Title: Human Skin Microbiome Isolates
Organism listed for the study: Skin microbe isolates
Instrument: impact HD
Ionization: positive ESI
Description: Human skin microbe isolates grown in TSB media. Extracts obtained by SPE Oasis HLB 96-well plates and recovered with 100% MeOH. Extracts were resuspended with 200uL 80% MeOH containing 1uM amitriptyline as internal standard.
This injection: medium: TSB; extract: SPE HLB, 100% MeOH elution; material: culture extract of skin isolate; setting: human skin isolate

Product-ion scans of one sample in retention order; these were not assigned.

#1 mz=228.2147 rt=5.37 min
228.215 100; 102.061 12
88.042 11; 116.079 5
181.071 5; 125.045 4
130.095 4; 158.129 4
137.087 4; 130.974 4

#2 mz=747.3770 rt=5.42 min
747.377 100; 691.316 4
568.285 4; 730.378 4
537.299 4; 211.060 2
195.063 2; 517.276 2
372.165 2; 518.278 2
538.300 2; 534.275 2
584.256 2; 86.062 1
536.298 1; 566.251 1
315.090 1; 129.074 1
354.152 1; 371.153 1
567.264 1; 535.276 1

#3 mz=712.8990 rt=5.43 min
231.062 100; 417.139 56
201.103 50; 302.104 39
86.064 33; 229.101 24
129.075 22; 530.226 21
399.125 20; 199.161 19
258.093 18; 284.153 17
418.139 16; 286.127 15
300.144 15; 274.106 14
341.257 14; 187.123 13
203.065 12; 189.067 12
302.156 11; 247.056 10

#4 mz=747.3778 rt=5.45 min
747.376 100; 518.281 6
537.296 4; 691.318 3
569.280 3; 568.285 3
211.061 3; 538.305 2
284.173 2; 517.273 2
534.281 2; 585.258 2
462.232 2; 730.380 2
283.117 2; 489.283 2
584.262 2; 263.126 2
692.315 2; 731.372 1
195.062 1; 467.191 1

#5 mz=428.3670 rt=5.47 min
309.267 100; 310.270 31
428.366 8; 311.277 6
97.069 5; 129.075 3
324.318 2

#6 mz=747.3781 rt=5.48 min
747.378 100; 537.295 4
692.310 4; 518.280 4
538.304 3; 569.288 3
691.310 3; 127.060 3
731.384 3; 194.984 3
312.278 3; 307.067 3
229.096 2; 730.372 2
211.057 2; 130.974 2
138.992 2

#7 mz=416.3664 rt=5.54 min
283.249 100; 297.265 97
298.270 27; 284.255 21
416.362 9; 86.063 5
343.162 5; 119.057 5
84.049 4; 95.053 4
107.059 3; 285.252 3

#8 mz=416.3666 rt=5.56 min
283.249 100; 297.266 56
298.271 22; 284.252 20
416.365 10; 285.257 5
119.056 2; 207.048 2
95.054 2; 83.052 2
129.075 2

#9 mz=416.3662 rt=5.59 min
283.249 100; 297.266 58
298.269 21; 284.253 20
416.362 9; 285.255 5
109.071 4; 414.283 4
84.047 3

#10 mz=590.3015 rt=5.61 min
311.282 100; 312.286 23
510.343 8; 244.069 7
511.345 2; 155.057 2
263.121 2; 497.271 2
547.284 2; 245.112 2
164.103 2; 169.110 1

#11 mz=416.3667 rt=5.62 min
283.249 100; 284.252 31
297.263 16; 311.282 13
416.364 9; 298.268 8
251.031 6; 129.073 4
132.075 4

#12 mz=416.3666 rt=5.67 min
311.282 100; 132.075 85
312.285 29; 416.366 14
150.088 11; 251.031 9
133.078 9; 114.063 7
283.249 7; 88.043 5
307.095 3; 313.289 2
119.057 2; 265.240 1
297.266 1; 70.030 1
85.067 1; 252.034 1
284.257 1; 83.052 1
125.070 1

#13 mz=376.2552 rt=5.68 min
145.075 100; 119.057 58
159.093 41; 117.041 27
131.058 15; 86.027 14
146.079 11; 185.112 9
160.095 6; 376.251 6
120.059 6; 195.064 4
91.021 4; 133.075 4
157.078 4; 143.061 3
129.043 3; 115.025 3
171.093 3; 132.063 3
98.029 3; 130.050 3

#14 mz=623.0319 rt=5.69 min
540.003 100; 623.032 70
477.984 38; 558.014 32
393.964 23; 475.989 23
455.983 22; 413.971 15
331.943 13; 415.966 12
541.005 9; 351.950 9
457.977 7; 289.931 7
373.954 5; 620.443 5
269.921 5; 333.938 4
353.946 4; 329.948 4
125.964 4; 291.926 4

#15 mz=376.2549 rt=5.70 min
145.076 100; 119.056 71
159.093 51; 117.042 25
86.027 18; 146.080 16
131.058 14; 120.060 10
185.111 8; 160.096 8
157.077 6; 91.021 6
376.255 4; 129.045 4
143.060 4; 133.074 3
171.095 3; 115.025 3
130.052 3; 132.061 3
98.028 2; 249.149 2

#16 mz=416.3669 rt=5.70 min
311.283 100; 132.075 95
312.287 30; 416.365 16
251.030 14; 114.063 12
150.087 11; 133.077 7
283.248 5; 88.043 3
313.294 3; 95.053 3
297.263 3; 84.045 3
307.098 3; 70.029 2
284.250 2; 311.243 2
414.276 2

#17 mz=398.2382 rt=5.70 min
398.238 100; 283.245 5
396.167 4; 108.014 3
176.045 3

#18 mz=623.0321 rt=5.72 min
540.004 100; 623.032 71
477.985 35; 558.015 31
393.963 23; 475.989 20
455.983 19; 413.970 14
415.965 12; 331.943 11
351.951 10; 541.005 9
289.930 6; 457.977 5
125.964 5; 353.947 5
395.959 4; 329.948 4
478.979 4; 373.956 4
291.924 4; 269.923 4

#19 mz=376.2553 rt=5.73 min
145.076 100; 119.057 69
159.092 43; 117.041 26
131.058 18; 86.026 16
146.080 13; 91.021 7
120.061 6; 376.253 5
129.043 4; 160.096 4
185.109 3; 130.050 3
130.975 3; 171.095 3
143.058 3; 98.030 2
204.158 2; 128.032 2
157.077 2; 105.038 2

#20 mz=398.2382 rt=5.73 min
398.237 100

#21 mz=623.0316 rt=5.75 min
540.004 100; 623.032 75
477.985 39; 558.015 32
393.963 26; 475.990 22
455.982 19; 413.970 15
331.943 14; 415.966 13
351.950 9; 541.007 9
289.930 8; 457.977 7
290.915 5; 269.923 5
291.925 5; 353.946 5
329.947 4; 373.956 4
333.939 4; 287.933 4

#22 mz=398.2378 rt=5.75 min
398.237 100; 283.246 8
119.057 7; 86.759 5

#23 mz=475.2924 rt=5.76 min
251.031 100; 307.098 83
363.163 55; 308.102 21
105.003 18; 195.062 18
252.033 15; 364.168 15
245.047 9; 301.112 7
147.092 5; 138.994 4
269.042 4; 230.019 4
365.166 3; 473.317 3
153.015 3; 419.230 3
193.047 3; 420.233 2
229.065 2

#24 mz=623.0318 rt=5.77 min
540.004 100; 623.031 70
477.986 40; 558.015 33
393.963 27; 475.989 27
455.982 22; 413.969 16
415.966 16; 331.943 15
351.951 10; 541.007 9
289.929 7; 457.978 7
291.926 6; 269.923 6
353.946 6; 395.957 5
373.956 5; 287.934 5
290.915 5; 125.964 5

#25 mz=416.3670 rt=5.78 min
132.075 100; 311.282 98
312.288 21; 416.363 14
251.029 8; 150.088 7
114.063 7; 88.043 5
133.080 4; 311.237 3
84.048 3

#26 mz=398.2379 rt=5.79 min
398.240 100; 283.242 16
131.056 11

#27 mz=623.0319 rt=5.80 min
540.004 100; 623.031 75
477.986 36; 558.015 33
475.989 24; 393.963 22
455.983 19; 413.971 16
415.966 13; 331.943 13
541.006 9; 351.951 9
289.929 7; 457.979 6
353.948 5; 373.956 5
287.935 5; 395.960 5
291.927 5; 269.923 4
333.939 4; 290.915 4

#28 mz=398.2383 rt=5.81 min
398.236 100; 283.255 22
159.094 11

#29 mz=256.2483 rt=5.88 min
256.248 100; 102.061 15
88.043 11; 71.051 4
144.113 3; 95.054 3
97.070 3; 116.082 3
155.037 2; 158.131 2

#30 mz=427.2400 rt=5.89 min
311.283 100; 312.285 20
427.239 11; 81.036 3
188.995 3; 124.995 2
168.042 2; 167.080 2

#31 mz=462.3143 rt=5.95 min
462.315 100; 350.184 20
351.188 6; 352.195 2
300.050 2; 238.052 2

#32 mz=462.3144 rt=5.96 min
462.314 100; 350.184 13
352.200 3; 459.352 2
351.186 2; 223.047 2
381.289 2; 299.054 1
149.021 1

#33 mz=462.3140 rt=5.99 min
462.314 100; 350.185 13
351.188 7; 459.349 3
299.060 2; 105.001 2
137.030 2; 459.310 2
352.198 2

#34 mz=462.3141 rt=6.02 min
462.314 100; 350.182 15
351.181 5; 225.024 4
459.350 3; 171.112 3
181.079 3

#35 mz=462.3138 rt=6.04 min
462.314 100; 350.182 8
460.311 5; 459.307 5
225.026 5; 351.183 5
459.348 5

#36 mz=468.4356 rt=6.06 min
368.343 100; 311.282 92
468.439 41; 369.348 24
312.284 18; 328.311 17
370.347 11; 102.060 6
171.042 5

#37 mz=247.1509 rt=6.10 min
124.059 100; 120.052 31
154.048 26; 148.062 25
125.062 9; 83.027 8
165.090 8; 98.028 8
107.031 7; 153.042 5
70.031 5

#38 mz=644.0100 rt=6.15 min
283.250 100; 641.407 37
255.219 25; 311.284 21
284.254 16; 642.404 14
640.590 13; 641.585 9
312.288 9; 256.222 7
644.005 7; 355.073 4

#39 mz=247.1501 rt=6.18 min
124.059 100; 120.052 42
154.048 27; 98.029 15
148.063 15; 107.032 15
153.042 13; 165.090 13
125.062 9; 83.025 6
217.112 6; 103.026 5

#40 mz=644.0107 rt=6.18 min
283.250 100; 641.407 82
255.217 38; 642.408 32
311.280 29; 640.581 28
284.251 25; 641.590 15
256.218 12; 312.283 9
285.258 6

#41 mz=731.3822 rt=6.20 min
731.382 100; 714.380 8
520.297 6; 675.318 4
715.383 3; 211.061 3
194.982 3; 521.300 3
676.322 2; 716.383 2
677.319 1; 195.065 1
522.299 1; 537.301 1
658.318 1; 567.260 1
518.283 1; 511.194 1
537.488 1; 557.454 1
449.216 1; 464.230 1

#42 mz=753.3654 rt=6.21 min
753.364 100; 360.184 5
579.527 3; 194.982 3
558.281 2; 580.542 2
296.187 2; 751.425 2
263.121 1

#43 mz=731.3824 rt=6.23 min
731.381 100; 194.983 10
714.378 7; 520.299 4
675.319 4; 521.298 3
715.380 3; 676.321 3
211.060 2; 537.482 2
644.006 2; 716.378 1
299.101 1; 522.293 1
464.231 1; 481.229 1
511.202 1; 195.061 1
538.496 1; 184.053 1
567.254 1; 537.301 1

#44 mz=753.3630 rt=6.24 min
753.364 100; 579.527 6
263.125 6; 360.185 5
296.186 4; 361.190 4
194.985 4; 565.525 2
184.049 2; 751.466 2

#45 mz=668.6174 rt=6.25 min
283.249 100; 311.282 74
495.437 29; 668.618 24
284.253 21; 312.289 15
496.442 10; 123.089 4
310.269 4; 81.037 4
183.128 3; 622.031 3
363.168 3

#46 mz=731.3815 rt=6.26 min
731.383 100; 714.379 9
194.982 9; 520.305 6
675.323 5; 715.377 4
521.300 3; 211.057 3
537.487 3; 644.009 2
299.098 2; 511.196 2
716.371 2; 463.221 2
212.060 1; 519.260 1
195.063 1; 676.334 1
464.221 1; 678.340 1
341.255 1

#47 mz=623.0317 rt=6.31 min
540.004 100; 623.032 74
477.985 38; 558.015 32
393.962 23; 475.990 23
455.983 21; 413.971 16
415.966 14; 331.944 13
351.950 10; 289.930 8
541.007 8; 457.978 7
353.946 6; 373.955 5
125.964 5; 287.936 5
333.938 5; 269.922 5
291.926 5; 329.948 5

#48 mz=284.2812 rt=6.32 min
284.282 100; 88.042 12
102.060 9; 130.096 3
116.079 3; 74.025 2
135.088 2; 214.200 2
107.056 2; 144.113 2
200.182 2; 158.132 2
172.146 1; 186.165 1
149.108 1; 97.035 1
83.049 1; 85.068 1
71.051 1; 111.089 1
121.072 1

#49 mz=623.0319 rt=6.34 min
540.004 100; 623.032 77
477.985 38; 558.014 33
393.963 25; 475.989 25
455.982 20; 413.971 15
331.944 14; 415.965 14
351.951 10; 541.006 9
289.931 6; 457.978 6
290.914 5; 395.958 5
269.923 5; 353.946 5
373.957 5; 287.933 5
291.926 4; 311.936 4

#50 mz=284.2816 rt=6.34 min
284.281 100; 102.060 10
88.043 8; 116.077 6
97.069 5; 69.032 3
107.057 3

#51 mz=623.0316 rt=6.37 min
540.004 100; 623.032 77
477.985 40; 558.015 33
393.963 25; 475.990 23
455.983 19; 413.970 16
415.966 14; 331.943 13
351.951 10; 541.006 9
457.978 8; 289.931 8
353.946 6; 269.922 5
290.913 5; 287.934 5
373.956 5; 329.946 5
291.925 5; 311.936 4

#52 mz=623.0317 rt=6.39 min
540.004 100; 623.032 78
477.984 41; 558.015 35
393.963 24; 475.989 23
455.982 20; 413.970 14
415.966 13; 331.943 13
351.950 10; 541.008 9
289.930 8; 457.979 7
329.945 5; 290.916 5
373.956 5; 333.938 5
287.935 5; 353.946 5
395.958 5; 269.922 4

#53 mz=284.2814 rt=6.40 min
284.280 100; 88.042 11
102.060 9; 116.077 6
74.025 4; 97.069 4
214.200 4; 282.200 3
95.055 3; 130.095 3
81.035 3

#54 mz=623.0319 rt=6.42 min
540.004 100; 623.032 76
477.985 40; 558.016 32
455.982 24; 393.963 23
475.989 22; 413.970 16
415.966 16; 331.943 13
351.950 9; 289.931 9
541.007 9; 457.978 6
353.948 5; 287.935 5
311.935 5; 373.955 5
329.948 5; 291.926 4
290.915 4; 395.959 4

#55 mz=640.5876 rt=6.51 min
283.249 100; 255.216 39
311.282 31; 284.253 22
640.586 17; 312.286 10
256.220 5; 285.257 5

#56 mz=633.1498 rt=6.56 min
633.153 100; 357.060 33
355.062 19; 356.060 16
373.089 14; 286.996 13
284.996 13; 223.047 11
225.042 11; 301.047 10
299.051 9; 227.022 8
358.059 8; 361.017 8
224.047 8; 300.048 7
285.996 7; 359.022 7
226.024 5; 281.038 5
360.023 5; 287.992 5

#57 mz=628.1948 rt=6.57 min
355.060 100; 223.045 51
299.048 48; 356.062 39
284.996 38; 225.026 31
359.019 31; 357.058 21
224.048 17; 300.051 16
625.033 14; 281.037 14
360.021 13; 371.091 13
266.985 12; 303.007 11
73.012 10; 285.998 9
207.013 9; 429.081 9
167.032 8; 301.053 7

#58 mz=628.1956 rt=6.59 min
355.061 100; 299.048 63
223.046 51; 284.996 42
356.060 35; 225.025 30
359.019 29; 300.050 17
357.057 16; 285.994 16
224.044 16; 281.039 15
371.089 14; 266.984 13
625.033 12; 360.014 12
372.092 11; 283.254 11
373.078 9; 73.011 9
341.007 8; 301.047 8

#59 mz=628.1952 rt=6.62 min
355.060 100; 299.051 62
284.996 58; 223.045 53
225.025 43; 356.062 36
625.036 31; 359.018 24
300.049 17; 357.060 17
283.249 14; 281.039 14
301.048 12; 360.028 12
73.011 12; 371.094 12
429.076 10; 266.985 10
285.993 10; 167.034 10
361.019 9; 255.218 9

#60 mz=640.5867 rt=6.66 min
283.249 100; 311.283 36
255.215 31; 640.586 19
284.254 15; 312.284 9
285.258 4; 256.221 4
105.001 3

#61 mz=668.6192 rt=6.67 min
311.283 100; 283.250 98
668.619 29; 312.285 21
284.252 20; 495.438 18
309.267 7; 496.442 6
622.032 5; 665.441 4
665.940 2; 95.054 2
285.257 2; 71.050 2

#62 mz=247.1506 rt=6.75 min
124.059 100; 148.062 27
120.053 16; 154.049 12
107.031 9; 165.090 8
125.061 7; 103.024 4
83.026 4; 149.067 4
98.029 2

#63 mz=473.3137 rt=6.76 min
361.183 100; 305.118 50
249.051 33; 362.187 26
306.121 23; 251.031 22
363.162 12; 307.096 11
417.250 10; 250.056 8
471.319 7; 418.251 6
470.313 5; 364.165 5
